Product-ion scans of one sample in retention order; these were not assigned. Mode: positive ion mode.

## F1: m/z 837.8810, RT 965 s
      m/e     Abund
  225.080        96
  293.210        82
  295.114        87
  362.927       119
  549.225        92
  594.558       137
  634.272        82
  712.782        82
  718.445        92
  770.558       169
  771.619        87
  801.651        92
  803.611        96
  837.893       999

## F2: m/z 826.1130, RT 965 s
      m/e     Abund
  176.109        57
  305.109        71
  305.880       100
  345.032       122
  439.268        57
  552.830        52
  625.754        79
  664.781        49
  737.463        49
  741.542        57
  750.556        60
  755.110        60
  757.849        49
  781.313        60
  791.395       160
  804.220        76
  826.108       999

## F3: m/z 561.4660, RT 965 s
      m/e     Abund
  220.177       275
  238.993       376
  262.068       275
  282.283       435
  290.182       275
  312.245       261
  352.258       290
  362.205       304
  372.346       290
  391.198       319
  439.794       290
  445.284       999
  473.678       739
  476.088       261
  479.433       261
  548.558       261

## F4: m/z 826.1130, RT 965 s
      m/e     Abund
  301.075        77
  427.425        80
  441.318        80
  444.954        60
  451.138        60
  453.969       134
  510.303        70
  523.426        60
  769.515       174
  803.857        60
  803.887       241
  814.293        97
  826.122       999

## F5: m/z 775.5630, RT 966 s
      m/e     Abund
  126.972       676
  203.069       969
  217.119       558
  295.236       529
  327.045       969
  333.205       734
  334.202       646
  422.487       705
  520.355       793
  539.326       529
  681.440       646
  692.428       852
  708.927       999
  728.582       881
  734.625       646
  735.010       529
  747.543       529
  747.577       529
  748.515       852

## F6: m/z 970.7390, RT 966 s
      m/e     Abund
  225.104        51
  416.958        67
  594.301        70
  664.595        64
  699.693        48
  707.319        48
  789.107        54
  849.329        70
  907.717       104
  930.967        54
  941.937        56
  970.730       999

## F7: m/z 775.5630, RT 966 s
      m/e     Abund
  243.945        41
  310.216        41
  333.219        59
  509.431        70
  534.433        45
  551.501        61
  636.946        57
  730.565        45
  735.572        45
  762.004        41
  775.562       999

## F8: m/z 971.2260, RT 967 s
      m/e     Abund
  234.937        81
  309.213       155
  393.015        52
  536.827        78
  740.732        55
  769.540        86
  786.936        75
  801.493        69
  887.454        58
  950.296        92
  971.238       999

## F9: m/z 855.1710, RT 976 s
      m/e     Abund
  143.139        50
  241.954        42
  393.260        42
  451.105        42
  511.988        50
  563.372        74
  564.466        50
  567.105        68
  588.901        52
  664.170        44
  687.110        44
  707.871        39
  752.858       138
  833.545        39
  855.161       999

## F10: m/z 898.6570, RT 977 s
      m/e     Abund
  117.092        67
  140.040        51
  337.139        64
  790.544       115
  798.624        56
  825.534       121
  831.044        51
  871.910        70
  882.849        48
  898.666       999

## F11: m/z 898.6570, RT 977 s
      m/e     Abund
  209.123        61
  249.175       141
  255.160        55
  291.209        55
  381.223        89
  466.365        55
  537.363        71
  645.982        74
  712.447        61
  738.195        83
  752.515        55
  841.552        58
  865.857        55
  878.712        61
  898.646       348
  898.667       999

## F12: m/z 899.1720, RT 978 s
      m/e     Abund
  173.123       360
  180.138       360
  376.855       660
  472.418       420
  510.974       380
  602.688       480
  687.465       999
  693.467       420
  728.965       619
  816.514       699
  853.574       360

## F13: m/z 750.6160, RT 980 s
      m/e     Abund
  133.081        68
  210.146        71
  210.155       275
  211.141        53
  231.167        85
  284.185        53
  285.239        53
  313.275       132
  313.292        51
  425.097       106
  494.381       244
  495.392       118
  513.395       118
  522.422        53
  523.471       999
  523.503       303
  524.474       191
  540.435       220
  584.924        76
  628.969        56
  630.472        53
  638.288        65
  664.444        53
  679.454       103
  713.599       179
  734.532        59

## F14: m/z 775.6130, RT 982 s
      m/e     Abund
  118.090        53
  200.952        75
  214.938        50
  505.311        61
  521.460        55
  566.546        50
  636.177        50
  663.052       139
  692.992        64
  738.118        53
  752.870       194
  775.608       999

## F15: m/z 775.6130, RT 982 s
      m/e     Abund
  246.980        74
  255.978       114
  291.218        57
  310.996        49
  358.060        54
  500.102        52
  543.284        45
  579.790        45
  650.952        45
  692.961        47
  775.614       999

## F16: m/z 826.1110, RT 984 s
      m/e     Abund
  165.131        49
  226.938        47
  427.168        66
  450.940        47
  464.976        54
  506.045        49
  715.475        76
  758.569        47
  759.113        49
  759.597        54
  779.412        44
  790.580       115
  826.119       999

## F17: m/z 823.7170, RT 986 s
      m/e     Abund
  132.989       399
  253.296       999
  411.132       500
  524.481       479
  532.848       380
  537.491       659
  723.510       519
  750.644       380
  783.563       399
  823.709       360

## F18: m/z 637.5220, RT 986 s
      m/e     Abund
   81.028       899
  107.968       449
  189.013       525
  247.119       449
  341.268       600
  415.018       449
  478.407       449
  506.901       999
  596.556       600
  597.520       500
  610.344       525
  620.117       449

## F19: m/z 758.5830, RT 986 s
      m/e     Abund
  123.118        69
  139.153        58
  221.080        41
  249.194        49
  252.931        41
  356.073        54
  369.059        56
  502.360        39
  503.113        39
  516.358        47
  523.985        39
  563.365        39
  674.909        43
  712.629        39
  713.437        60
  745.764        47
  747.964        43
  749.402        54
  758.585       999

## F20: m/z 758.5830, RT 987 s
      m/e     Abund
  248.969        47
  282.055        41
  282.068        34
  341.017        34
  425.054        33
  429.090        39
  430.002        50
  455.105        29
  462.890        36
  466.408        33
  481.175        34
  502.354        33
  516.381        31
  618.369        33
  674.892        31
  741.524        36
  758.594       999

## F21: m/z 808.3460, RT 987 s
      m/e     Abund
  341.782       547
  385.008       471
  394.160       509
  399.318       396
  502.381       377
  529.906       339
  537.500       905
  567.509       735
  608.748       434
  613.926       339
  693.529       999
  740.933       754
  742.180       698
  750.609       377
  750.642       339
  762.600       660
  766.467       396
  773.586       415
  797.978       377
  803.417       585

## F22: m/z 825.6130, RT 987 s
      m/e     Abund
  279.087        57
  286.180        42
  302.701        45
  449.881        49
  487.342        61
  543.359        54
  586.969        42
  605.288        80
  670.440        49
  731.607        47
  741.953        47
  790.651        42
  803.531        54
  804.913        42
  817.572        80
  825.620       999

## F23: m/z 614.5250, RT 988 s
      m/e     Abund
  133.082       195
  139.911       270
  188.070       195
  216.932       411
  222.151       227
  243.941       205
  259.129       216
  283.052       216
  283.985       984
  358.310       682
  358.322       833
  405.097       195
  411.175       195
  415.242       205
  432.921       195
  483.264       281
  573.518       238
  583.643       195
  597.641       563
  602.801       216
  604.463       195
  614.522       999

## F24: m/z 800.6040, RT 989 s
      m/e     Abund
  260.927       280
  291.220       280
  408.781       240
  417.052       266
  455.207       240
  524.643       253
  528.923       426
  543.393       266
  545.289       306
  598.035       333
  754.496       439
  783.264       333
  783.768       573
  786.532       999

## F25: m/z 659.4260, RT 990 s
      m/e     Abund
  218.925       133
  233.084       242
  320.882       110
  362.922       156
  388.980       104
  397.124       110
  399.047       139
  409.126       104
  449.461       318
  458.402       104
  465.147       173
  513.458       104
  619.595       162
  641.133       173
  649.156       110
  659.433       999

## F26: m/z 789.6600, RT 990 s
      m/e     Abund
  226.100       527
  418.228       999
  448.924       611
  515.891       555
  522.480       666
  602.004       500
  637.320       527
  638.120       555
  699.805       500
  700.499       555
  705.803       555
  723.472       527
  773.030       804
  785.189       611

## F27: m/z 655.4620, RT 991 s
      m/e     Abund
  107.968        80
  117.024       146
  292.956        60
  327.210        77
  339.081        54
  430.272        52
  452.899        86
  475.021        52
  483.032       100
  573.462        57
  583.151       198
  587.541       117
  614.972        52
  615.550        52
  645.367        69
  655.471       999

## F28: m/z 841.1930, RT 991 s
      m/e     Abund
  273.777       119
  297.002        61
  362.934        50
  371.063        97
  381.089        56
  498.910        56
  533.980        69
  554.407        83
  570.106       139
  624.989        53
  695.492        89
  705.943        61
  706.526        56
  710.488        64
  713.880       133
  720.963        50
  783.564       122
  819.789        61
  827.130        56
  827.548       106
  835.564        81
  841.184       999

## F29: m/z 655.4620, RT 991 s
      m/e     Abund
  133.095       804
  219.209       456
  375.213       391
  445.421       999
  474.099       456
  622.452       587

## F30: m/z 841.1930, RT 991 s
      m/e     Abund
  115.038        30
  124.087        31
  226.954        36
  303.050        34
  320.960        36
  362.922        43
  375.021        39
  404.979        39
  432.913        41
  468.086        33
  501.028        56
  569.897        38
  569.981        34
  601.901        30
  613.109        30
  624.833        36
  657.947        38
  660.444        31
  695.844        92
  721.176        46
  800.915        34
  800.995        30
  812.196        34
  819.547        38
  825.763        39
  841.199       999

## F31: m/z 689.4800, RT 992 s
      m/e     Abund
   90.981       968
  158.958       593
  243.158       687
  260.153       749
  441.010       562
  442.922       843
  467.128       593
  507.267       812
  531.102       593
  608.959       562
  651.533       624
  659.676       812
  673.967       999
  677.861       812

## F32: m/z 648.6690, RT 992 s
      m/e     Abund
  226.963       454
  308.990       454
  369.877       363
  445.052       327
  485.867       345
  540.650       381
  551.292       345
  566.978       999
  635.220       745
  636.831       872
  639.415       327

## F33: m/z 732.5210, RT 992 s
      m/e     Abund
  347.100        81
  411.065        44
  444.886        54
  460.995        59
  500.356        52
  511.704       115
  535.483        64
  602.403        49
  651.944        44
  665.471        96
  678.124        93
  715.005       101
  719.812        47
  732.527       999

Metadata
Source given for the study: cover crops
Preparation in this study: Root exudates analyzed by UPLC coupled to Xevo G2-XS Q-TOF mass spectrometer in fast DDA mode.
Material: root exudate
Study: CoverCrop RootExudates LCMS/MS DDA
Keywords: cover crops
Accession: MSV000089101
